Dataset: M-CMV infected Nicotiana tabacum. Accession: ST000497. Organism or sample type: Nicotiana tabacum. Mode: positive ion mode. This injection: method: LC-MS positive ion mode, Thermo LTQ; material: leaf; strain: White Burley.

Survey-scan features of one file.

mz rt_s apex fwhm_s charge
764.4 332 1.7e5 3 1
769.8 333 3.1e5 2 1
677.6 334 3.5e5 2 1
672.3 334 1.7e5 2 1
375.5 334 1.2e5 2 -
320.2 335 5.6e5 2 1
325.4 335 5.6e5 2 1
801.7 335 1.1e5 3 1
289.2 336 1.2e5 2 1
332.2 336 1.7e5 2 -
329.4 336 1.3e5 2 1
843.8 336 1.1e5 3 1
885.7 337 1.6e5 8 1
544.5 337 1.5e5 2 1
717.7 337 1.3e5 2 1
715.7 337 1.2e5 2 1
799.7 337 1.2e5 2 1
337.4 337 1.1e5 2 1
907.7 337 1.0e5 6 1
871.8 337 1.4e6 2 1
90.9 337 4.5e5 2 -
893.7 337 3.1e5 3 1
122.8 337 3.0e5 2 -
721.8 337 2.3e5 2 1
887.7 337 1.5e5 12 -
259.3 337 1.3e5 3 1
159.0 337 1.3e5 2 -
327.3 337 1.2e5 2 1
351.5 337 1.1e5 2 -
346.2 337 1.0e5 3 1
122.2 337 1.0e5 2 -
906.0 337 9.3e4 2 1
518.5 337 1.2e6 2 1
496.5 337 4.8e5 2 1
377.5 337 2.0e5 2 1
829.8 337 1.3e5 3 1
991.9 337 1.1e5 3 1
372.3 338 3.0e5 2 1
444.2 339 2.8e5 2 1
743.6 339 1.7e5 2 1
954.4 339 1.6e5 3 1
371.3 339 1.1e5 2 -
959.9 340 4.4e5 3 1
372.3 340 2.1e5 2 1
377.4 340 1.8e5 2 -
536.2 341 2.2e5 2 -
271.4 341 2.0e5 3 1
699.6 341 1.6e5 15 -
537.2 341 1.3e5 2 -
888.7 341 1.0e5 13 -
412.2 341 1.1e5 2 1
785.7 342 1.2e5 2 1
829.8 343 4.5e5 2 1
601.5 343 1.7e5 2 1
824.5 343 1.0e5 3 1
256.3 343 5.1e5 2 1
306.2 343 4.6e5 2 1
289.2 343 1.9e5 3 1
305.5 343 1.4e5 3 -
311.4 343 1.3e5 2 1
278.4 343 1.2e5 3 -
357.4 344 1.3e5 2 1
827.8 345 1.7e5 2 1
975.8 345 1.6e5 2 1
783.7 345 9.3e4 3 1
282.4 346 2.3e5 2 1
677.1 346 1.0e5 2 -
683.0 346 9.4e6 2 1
348.2 346 9.0e6 2 1
353.4 346 4.0e6 2 1
681.8 346 6.8e5 2 -
331.3 346 6.4e5 2 1
421.2 346 1.2e5 2 1
228.2 348 1.9e5 2 1
408.3 348 1.1e5 2 -
374.2 349 1.2e5 3 1
524.6 350 1.2e5 2 1
548.4 350 1.1e5 2 1
779.8 350 1.4e5 4 1
96.0 351 2.9e5 7 -
228.2 351 2.0e5 2 1
408.2 351 1.5e5 2 1
813.8 352 5.6e5 3 1
808.2 352 2.0e5 2 -
440.3 352 1.1e5 2 1
95.6 355 1.0e5 3 -
568.6 355 1.6e5 2 1
811.7 356 3.7e5 3 1
551.5 356 2.9e5 2 1
599.4 356 2.5e5 2 1
782.6 358 1.4e5 4 1
284.4 358 4.6e5 2 1
381.5 358 2.4e5 2 1
939.8 358 1.4e5 3 1
306.5 358 1.3e5 2 1
739.1 358 1.3e5 1 1
797.8 360 9.3e5 3 1
391.2 360 4.5e5 2 1
413.4 360 1.3e5 2 1
792.4 360 5.3e5 3 1
775.8 360 1.2e5 5 1
310.5 360 1.0e5 2 1
388.2 361 1.2e5 2 1
359.3 362 3.0e5 3 1
714.4 362 2.0e5 3 1
739.0 362 1.1e7 2 1
376.3 362 7.8e6 3 1
381.4 362 3.6e6 2 1
737.8 362 1.3e6 2 -
733.3 362 1.4e5 2 -
775.4 362 1.2e5 3 -
96.1 364 2.6e5 5 -
700.5 364 2.4e5 3 1
801.8 364 1.5e5 3 -
417.5 366 5.0e5 4 1
410.9 366 5.9e5 5 -
826.5 366 4.2e5 3 1
409.6 366 2.9e5 3 -
825.7 366 2.2e5 3 -
805.1 367 3.5e7 3 -
806.7 367 2.2e7 3 -
395.3 367 2.1e7 3 1
411.9 367 1.5e6 3 1
802.3 367 6.1e5 3 -
410.2 367 2.3e5 3 -
880.1 367 1.2e5 10 1
811.2 367 1.6e7 3 1
809.7 367 7.1e5 3 -
714.4 367 3.6e5 3 1
801.4 367 3.5e5 3 -
827.1 367 3.0e5 3 1
800.3 367 1.1e5 3 -
809.1 367 4.4e5 3 -
408.9 368 1.2e5 3 -
589.5 369 1.1e5 3 -
586.3 370 1.1e5 4 1
610.4 371 5.1e5 5 1
95.6 373 1.3e5 4 -
699.8 373 1.0e5 8 -
931.8 373 4.7e5 3 1
926.4 373 3.7e5 2 1
409.3 373 2.3e5 2 1
700.5 374 3.5e5 9 -
764.4 375 1.0e5 2 1
160.9 375 1.3e5 10 1
885.7 376 2.2e5 9 1
701.5 376 1.6e5 9 -
186.8 377 1.3e5 6 -
86.9 379 1.8e5 5 -
198.9 379 1.2e5 19 1
93.0 379 9.9e4 11 -
97.8 381 1.1e5 18 -
96.7 383 2.8e6 19 -
180.1 384 1.0e5 34 -
115.9 385 1.5e5 21 -
195.8 385 3.2e5 20 1
96.0 387 7.2e5 11 -
304.1 389 1.0e5 57 -
198.0 390 9.9e4 33 -
96.0 400 2.7e5 4 -
